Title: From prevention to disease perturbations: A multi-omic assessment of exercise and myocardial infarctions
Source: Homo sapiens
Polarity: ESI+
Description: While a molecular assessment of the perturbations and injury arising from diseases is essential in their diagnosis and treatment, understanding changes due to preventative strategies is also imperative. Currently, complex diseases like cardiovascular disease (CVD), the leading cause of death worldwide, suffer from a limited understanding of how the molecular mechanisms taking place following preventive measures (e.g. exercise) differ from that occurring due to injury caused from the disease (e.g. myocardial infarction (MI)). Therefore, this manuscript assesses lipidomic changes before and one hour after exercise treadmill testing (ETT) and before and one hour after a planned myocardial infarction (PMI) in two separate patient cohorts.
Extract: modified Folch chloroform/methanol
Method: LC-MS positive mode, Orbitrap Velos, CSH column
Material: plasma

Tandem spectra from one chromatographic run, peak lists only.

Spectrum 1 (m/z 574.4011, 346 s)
293.8229 2
320.2326 2
367.2721 2
377.2639 2
455.1567 9
468.3032 2
471.2459 2
473.0634 2
487.3311 15
488.2923 18
489.2806 3
511.3863 3
513.9761 6
516.3674 2
529.3864 2
530.4276 3
538.2010 3
541.2945 3
556.3236 100
557.4543 31
565.0081 2
567.5169 2

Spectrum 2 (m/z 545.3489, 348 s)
184.1191 7
223.9295 10
281.2760 14
345.2587 17
371.1507 6
387.4387 10
401.2616 9
413.2561 11
463.0692 5
484.1717 5
485.2124 37
486.4687 6
489.0894 20
517.0765 6
526.5818 100
527.5199 79

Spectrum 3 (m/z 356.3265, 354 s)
116.0068 13
193.0708 9
198.8929 4
208.2630 19
210.0695 14
258.1089 26
266.0616 44
268.9926 38
272.1334 6
283.1529 7
296.0748 9
297.2589 60
300.2864 31
312.3526 22
314.1561 8
318.3667 100
327.1547 8
338.3079 27

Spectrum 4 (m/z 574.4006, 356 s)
291.2943 5
385.4267 7
431.4037 6
433.6540 4
450.3773 5
455.2012 6
459.3711 4
476.2050 7
483.3426 10
487.3814 51
488.2582 100
502.4998 4
514.1733 12
515.2542 4
538.3953 5
539.3892 8
541.5609 7
542.4581 4
546.8440 6
555.4326 21
556.4147 32
557.4265 6

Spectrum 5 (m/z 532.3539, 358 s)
375.1433 2
431.2128 25
487.2782 100
488.0568 2

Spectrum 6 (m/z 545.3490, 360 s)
125.0279 10
168.0288 4
184.0949 12
186.1459 7
250.1541 3
266.0819 12
318.2945 26
483.2386 5
486.2649 9
489.2108 8
526.5192 100
527.4417 49
529.4435 23

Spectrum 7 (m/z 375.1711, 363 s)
263.0468 47
319.1093 100
375.1722 59

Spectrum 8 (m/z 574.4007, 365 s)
101.0659 16
104.1068 39
128.9534 18
146.9822 25
162.9468 14
254.2077 15
262.0820 21
283.2649 14
290.2963 13
375.1469 26
391.2102 15
416.2788 15
457.2332 100
466.4658 15
516.3068 62
546.3375 16
547.3062 17

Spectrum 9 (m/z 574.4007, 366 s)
255.0645 8
320.2130 10
374.3835 9
375.1675 9
481.2999 25
485.2321 7
488.2997 11
489.0983 12
490.1977 11
511.0570 13
512.5554 9
514.0939 25
515.0344 32
516.2972 100
529.7188 15
532.3032 11
538.0555 16
539.2426 10
543.3041 8
555.6033 22
556.3530 74
557.2796 19

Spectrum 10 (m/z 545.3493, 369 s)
92.9808 6
104.1068 16
106.1257 7
164.0579 6
184.0734 100
185.0773 18
211.0025 8
220.1306 11
227.0836 26
250.1778 31
266.1369 24
334.9025 7
379.0323 6
404.1367 6
483.1879 20
484.1925 29
526.4536 6

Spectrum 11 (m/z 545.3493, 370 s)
167.9348 10
184.1951 70
250.1430 50
266.1659 26
318.2874 58
320.3381 19
345.2584 19
346.0781 9
405.1067 10
431.2859 8
460.1365 8
461.2889 8
483.2149 17
484.1982 24
485.2538 38
487.2497 32
489.4828 16
501.2054 20
510.4208 9
526.3730 54
527.3093 100
527.9833 21

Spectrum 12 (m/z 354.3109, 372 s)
116.0186 100
171.2040 7
186.0086 6
211.2571 4
231.2915 8
241.3023 5
247.2607 4
267.0755 5
269.9551 5
284.1581 4
293.2741 4
294.3118 14
296.1621 30
297.2356 5
298.3068 7
308.3531 31
311.1451 3
318.1414 8
319.2438 4
335.3633 9
336.2856 50
337.3093 28

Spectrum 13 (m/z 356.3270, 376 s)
151.1931 1
159.0720 1
173.1298 1
227.1053 1
245.1815 2
255.2228 1
265.2026 1
269.2020 1
271.0688 1
279.1916 8
296.0657 4
298.2415 1
299.1225 5
300.2175 8
303.1764 1
309.3168 2
311.3330 1
313.0236 1
320.3501 15
321.2502 3
338.3081 5
339.2551 100

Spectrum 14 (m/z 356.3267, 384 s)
115.9494 3
116.0704 7
118.9077 4
141.8491 4
175.1126 3
188.7802 4
268.0020 5
320.2555 100

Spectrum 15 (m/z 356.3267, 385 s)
108.0579 1
117.0663 1
214.1901 1
236.9820 1
255.2440 2
267.1637 1
268.0733 2
270.9893 1
296.1245 5
298.2958 2
309.3081 2
312.1168 4
313.1447 2
314.9555 1
320.3205 100
321.1300 1
337.2364 4
338.2747 6
339.3427 15

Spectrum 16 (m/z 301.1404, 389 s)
198.0934 7
199.2046 7
213.2162 5
227.0926 4
240.2471 13
241.0449 12
245.1732 19
247.1892 5
257.2162 9
265.3012 30
266.2504 7
273.0496 8
281.7245 5
283.1993 100
284.2801 9

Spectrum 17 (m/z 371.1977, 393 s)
83.0517 5
101.1058 5
129.0647 2
133.0807 2
158.9615 53
165.0160 12
210.9753 7
215.0515 100
216.1155 2
220.2071 2
259.2038 5
268.2611 6
271.1817 4
288.2492 2
297.1201 2
298.1930 2
311.2070 2
314.3431 2
315.1950 7
326.3006 2
353.2885 7
355.0351 6

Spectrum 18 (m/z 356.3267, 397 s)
85.8806 1
90.1203 2
118.1140 3
220.2812 1
255.2285 2
256.0383 2
281.2129 2
295.1880 1
299.1179 5
301.2626 2
309.7055 1
311.1550 2
314.1245 1
320.2705 100
328.3111 1
338.0547 16
339.2520 11

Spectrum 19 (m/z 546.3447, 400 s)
104.1068 38
105.1101 9
124.9996 2
181.0260 1
184.0733 100
185.0769 25
186.0777 5
258.1098 2
527.3326 19
528.3348 6
546.3450 10

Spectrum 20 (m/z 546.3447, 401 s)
184.0668 22
185.0431 6
527.3168 100
528.2520 11

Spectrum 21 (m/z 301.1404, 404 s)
180.1706 4
185.1462 3
198.1685 3
199.1895 5
227.2795 4
240.2897 10
241.2946 3
245.0988 14
247.2467 8
255.2489 4
263.2196 7
264.2456 4
265.1986 49
280.3106 7
281.2540 7
282.2273 97
283.2169 100
284.1717 11

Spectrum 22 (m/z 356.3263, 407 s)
105.1390 4
117.0752 4
118.1189 49
127.0804 3
137.1524 8
201.0410 7
208.9425 3
213.1035 4
233.2537 4
239.1834 16
243.2418 4
272.0956 5
278.9016 5
283.1827 6
296.3380 8
298.3435 6
310.2732 17
311.1319 7
329.8661 9
338.2913 100
339.2508 36
339.9110 6

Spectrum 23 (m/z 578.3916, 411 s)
165.0996 1
265.2538 2
475.1944 1
518.4258 2
519.3642 3
520.3115 100
542.3164 4
543.3456 1
547.6554 1
548.9722 1
559.4653 15
560.4393 8
561.3677 2

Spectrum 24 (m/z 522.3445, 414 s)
104.1068 10
105.1102 4
111.0439 2
167.9797 27
184.0734 26
185.0770 10
185.9904 3
186.0779 5
457.4034 6
458.4083 4
461.2041 100
467.3906 3
468.3914 2
479.2143 4
485.3987 4
486.4023 2
503.3367 1
503.4109 2
503.5034 1
504.3369 2
504.4077 1
522.3480 4

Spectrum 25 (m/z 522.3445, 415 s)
167.9039 2
184.0615 18
185.0556 7
186.0731 3
457.4254 4
458.3796 3
461.1978 100
467.3948 3
468.3919 3
485.4128 8
486.3739 6
502.3731 2
503.4170 48
504.3448 67
505.2954 1

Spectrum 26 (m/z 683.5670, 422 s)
172.0757 24
198.1185 38
210.1354 21
212.1352 9
228.1266 17
242.2500 9
256.1521 18
263.2905 7
269.1927 15
276.2039 12
277.2134 11
280.2176 42
286.1556 10
292.2367 16
294.2346 73
296.1801 17
316.3048 7
354.3196 27
369.2636 8
386.2033 16
607.5225 29
625.3813 100

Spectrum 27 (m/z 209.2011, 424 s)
135.1076 2
139.1580 20
149.0121 100
151.1010 2
167.0404 56
173.2071 2
189.9789 3
191.0422 95

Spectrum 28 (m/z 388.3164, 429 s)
163.1571 2
181.0416 3
186.0485 2
186.9182 2
193.2054 3
202.0886 3
254.1983 24
255.3156 16
269.0395 5
286.0218 3
301.7316 4
327.3078 5
330.2532 4
332.1700 10
342.6991 3
343.3761 14
347.2238 29
353.1788 6
356.3193 8
370.2158 32
371.2039 100
372.0182 3

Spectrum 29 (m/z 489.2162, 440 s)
117.0099 4
147.0206 17
165.0311 3
175.0154 2
210.1853 1
231.0779 1
241.0626 3
321.0285 65
347.0804 2
377.0911 100
403.1425 1
433.1540 18
489.2165 27

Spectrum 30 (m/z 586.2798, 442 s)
299.1725 2
342.2723 3
361.3198 4
371.2699 2
372.2863 2
415.6691 1
428.2032 2
441.6812 2
496.4502 2
518.4565 13
523.4810 1
526.2291 3
528.2267 100
528.9527 2
533.9896 2
537.6918 1
544.1193 2
550.3521 3
567.4623 6
568.4330 12
569.3834 10
576.9678 3

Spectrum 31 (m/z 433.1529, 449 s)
147.1013 2
159.0462 3
187.0994 2
193.0824 1
215.1006 11
223.0032 9
226.9612 2
244.9243 11
271.1608 5
279.0434 28
320.9785 30
335.1237 37
377.0273 100

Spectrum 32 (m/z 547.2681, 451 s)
104.1067 38
105.1098 5
124.9996 2
184.0732 100
185.0769 10
258.1104 2
293.1794 4
437.2059 1
528.3478 5
529.3469 5

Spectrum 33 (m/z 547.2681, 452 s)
184.0539 29
185.0668 2
293.2139 4
487.4288 4
489.1169 1
491.2078 25
510.4266 1
528.3666 100
529.3419 75
530.3088 13

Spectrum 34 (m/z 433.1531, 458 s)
147.0588 3
154.0907 11
159.1504 3
171.1104 25
187.1381 2
193.0286 1
215.1005 11
223.0220 9
244.9483 12
271.1818 7
279.0572 28
313.2674 6
320.9885 32
322.9278 3
335.1266 46
377.0390 100
381.3180 4
398.2997 17
399.2816 3
414.4680 4
415.3152 15
416.3411 62

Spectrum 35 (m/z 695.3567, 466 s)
184.0771 12
278.1195 7
328.1808 8
510.1934 8
518.5281 8
575.3365 14
578.7063 7
591.2206 15
592.2814 13
605.2813 12
619.7374 18
631.9776 17
637.1625 34
656.5551 16
659.1976 53
660.1107 11
663.8254 12
676.3640 28
677.3829 24
678.0995 10
687.0101 100
693.7159 11

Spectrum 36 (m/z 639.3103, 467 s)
337.0237 4
338.0270 4
339.0286 2
393.0859 6
394.0895 9
395.0913 7
470.1209 2
471.1244 3
525.1807 4
526.1837 19
527.1860 32
581.2458 3
582.2456 39
583.2484 100
639.3112 15

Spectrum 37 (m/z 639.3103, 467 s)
525.2379 1
526.2361 3
527.2191 2
581.3680 13
582.3337 100
583.2211 68
583.8457 2

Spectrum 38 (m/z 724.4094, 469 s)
319.2517 2
325.2543 2
326.2725 2
451.5357 2
621.2928 2
637.3282 21
638.2972 100
639.3708 5
647.9995 2
659.3785 6
663.2637 3
664.5244 2
665.5695 6
666.5540 6
688.4282 4
694.1633 4
705.6523 4
706.4941 22
707.4633 24
713.3668 3
715.2521 3
715.8621 3

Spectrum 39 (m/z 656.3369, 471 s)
478.2299 4
487.0013 1
572.1299 2
596.5292 1
597.4435 11
600.3937 2
620.1851 1
628.1645 1
638.1433 2
639.3146 100
640.3764 4

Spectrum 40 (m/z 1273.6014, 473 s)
469.0764 3
525.1292 14
581.1915 41
637.2551 100
638.0341 2

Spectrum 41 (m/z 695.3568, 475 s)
184.1613 24
355.2511 5
370.3074 13
654.7034 17
656.7267 9
658.9344 38
661.2448 14
678.5435 47
686.7098 100

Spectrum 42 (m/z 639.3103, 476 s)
147.1173 1
240.0504 1
337.0235 3
338.0277 3
339.0299 2
393.0871 6
394.0898 10
395.0919 7
470.1231 2
471.1224 3
525.1763 4
526.1838 19
527.1867 31
581.2462 3
582.2460 37
583.2491 100
639.3120 16

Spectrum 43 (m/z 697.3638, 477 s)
91.8847 69
104.0802 73
131.9533 63
212.9012 57
273.9002 68
332.0425 66
525.1713 92
659.2814 100

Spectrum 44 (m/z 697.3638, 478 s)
208.9038 4
256.2699 5
325.1944 8
513.0853 4
573.3911 4
636.4561 18
637.4560 100
638.6561 35
639.5419 52
641.6292 7
654.6298 6
656.9542 4
659.4358 28
660.5381 10
661.3580 5
667.3724 4
669.3883 4
677.0616 6
679.3778 19
680.4677 21
688.4150 20
689.5931 6

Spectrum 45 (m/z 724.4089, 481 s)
325.1922 62
326.1693 14
387.2442 36
388.2537 34
421.1428 16
621.1209 13
634.6357 13
637.3912 13
638.3141 38
639.3800 43
642.3402 9
661.2562 10
662.9061 9
663.5502 25
664.4669 27
665.5036 74
666.4197 40
688.3045 13
694.2943 17
705.3758 9
706.4434 100
707.3983 41

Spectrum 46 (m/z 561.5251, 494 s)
165.2113 2
166.1847 1
245.1993 6
246.1758 7
247.2553 3
263.2757 9
264.3059 16
265.2426 8
280.2765 50
281.2198 100
282.2329 56
283.0334 2
447.3830 2
476.3367 2
501.1393 2
503.2845 2
505.3022 1
524.4923 3
525.4706 6
542.4760 10
543.4884 19
544.4063 3

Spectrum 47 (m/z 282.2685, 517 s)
81.1036 2
114.1329 2
135.1494 2
142.1193 3
149.1349 3
156.1484 3
163.1629 2
165.1112 3
166.1789 2
167.1664 2
170.1942 3
184.1722 3
191.1594 2
222.2453 2
226.2648 2
240.1473 2
245.2357 3
246.2449 27
247.2449 51
263.2413 3
264.2635 66
265.2599 100

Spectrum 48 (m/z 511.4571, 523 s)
104.1066 26
105.1094 5
128.9536 5
131.1262 4
148.8936 4
164.9199 5
198.0889 100
199.0925 33
254.9631 4
314.2762 10
386.0338 4
453.1842 21
471.1639 5

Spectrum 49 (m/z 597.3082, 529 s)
301.2796 9
340.1692 13
341.0390 9
387.2884 13
403.3296 46
404.3552 26
497.3057 11
512.1849 6
515.1609 5
536.2299 20
537.2683 14
538.2839 6
539.1458 16
541.1076 9
543.3080 27
544.3939 16
552.8249 6
554.5311 7
560.6074 12
578.3663 52
579.4308 100
580.4097 5

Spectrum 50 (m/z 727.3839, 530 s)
377.2845 15
389.1586 17
448.9656 13
471.1957 24
489.1382 11
573.4134 89
575.5779 13
641.6435 48
642.3935 63
643.2258 21
645.6103 18
664.1731 15
667.3805 89
668.4759 56
669.3699 86
683.7833 21
690.5610 13
691.4824 49
701.1929 12
708.5884 32
709.5090 100
710.6403 42

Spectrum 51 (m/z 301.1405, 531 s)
245.0787 1
301.1416 100

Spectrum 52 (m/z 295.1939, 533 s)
111.1380 3
135.1382 4
137.1575 5
156.1790 3
157.1635 7
169.1549 5
170.1388 4
179.1292 4
185.1312 6
193.1099 4
199.2021 5
213.1562 5
221.2826 4
225.0692 5
235.0638 4
241.2770 5
253.1766 3
259.2850 11
260.2920 11
263.3289 83
277.1616 100
278.2343 15

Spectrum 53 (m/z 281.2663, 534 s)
109.1454 2
128.1254 3
135.1568 2
137.1367 2
142.1046 3
149.1431 3
151.1292 3
156.1703 3
165.1703 4
170.1967 3
175.2284 2
179.1956 4
180.2046 3
184.2161 4
185.2277 2
198.1977 2
221.2504 3
222.2546 2
245.2560 36
246.2531 41
263.2600 84
264.2502 100

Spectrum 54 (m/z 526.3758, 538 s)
184.1881 29
185.0908 9
186.1145 1
507.4543 100
508.2515 24

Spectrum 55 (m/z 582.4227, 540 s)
95.8592 5
104.1068 48
104.9626 5
117.8937 4
184.0735 38
245.8385 5
256.9606 6
283.2634 100
314.3438 5
337.0223 6
349.0328 5
390.7842 5
393.0881 8
394.0749 6
420.4040 5
444.7997 5
464.9258 5
500.7802 5
524.3713 25
526.1846 11
526.2733 8

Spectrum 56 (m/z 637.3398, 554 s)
147.1168 1
165.0312 14
229.0988 3
239.0833 2
241.0625 8
297.1251 12
337.0237 2
353.1878 100
393.0867 4
469.1123 1
469.1581 2
525.1555 5
525.2229 23
581.2056 10
581.2841 92
637.3417 97

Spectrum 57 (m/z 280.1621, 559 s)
128.1434 2
135.1078 2
137.1716 1
142.1711 3
149.0415 8
150.0500 5
151.1423 2
163.1527 2
165.1402 4
170.1736 3
175.1754 1
179.1919 4
184.1800 4
189.1276 1
196.1901 2
198.2478 2
205.0453 14
206.0843 35
210.1911 1
224.1708 2
245.2381 39
263.2076 100

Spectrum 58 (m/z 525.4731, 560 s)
184.0504 9
185.0026 2
243.7477 2
435.3517 100
443.1839 2
465.2169 11
467.2356 2
469.1349 3
489.4394 1
493.3746 6
507.2954 45
508.3481 2

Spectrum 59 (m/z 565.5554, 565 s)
247.2790 2
248.2965 2
265.2683 2
266.3234 2
267.3054 2
279.2273 2
282.2335 48
283.2737 100
284.2701 48
335.2274 2
453.2063 1
509.0929 14
547.2969 1
548.4679 2

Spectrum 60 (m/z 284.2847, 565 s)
142.1871 2
143.1813 2
149.1848 2
156.2018 2
168.2037 1
171.2221 2
182.2230 1
185.2143 3
196.2318 1
198.2504 1
212.2230 1
213.2250 3
227.2652 3
248.2947 63
249.2216 2
266.2700 100
267.1894 2

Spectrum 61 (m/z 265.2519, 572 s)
69.0700 3
81.0937 10
83.1064 6
95.0936 14
97.0784 12
109.0824 10
111.0974 10
121.0748 5
123.0943 7
125.1509 4
135.0648 9
137.1084 8
139.0778 3
141.0927 3
149.1074 10
151.1091 11
163.1172 9
165.1671 7
177.2164 6
191.1738 4
247.2356 100
248.2472 14

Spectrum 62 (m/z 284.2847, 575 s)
97.1193 2
114.1246 2
128.1386 2
142.1607 2
149.1346 2
150.1500 2
152.1823 2
156.1593 2
157.1691 2
164.1616 3
166.1884 2
171.1550 2
178.1685 2
185.1837 3
192.1965 2
199.2266 3
213.1652 2
227.2716 3
248.2359 58
249.2003 2
266.2593 100
267.1930 3

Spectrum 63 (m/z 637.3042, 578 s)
337.0212 3
356.1792 34
393.0830 10
413.0410 1
469.1314 2
525.2903 7
579.2136 2
581.2662 100
582.3269 1
601.5188 2
619.4872 2
629.0176 2
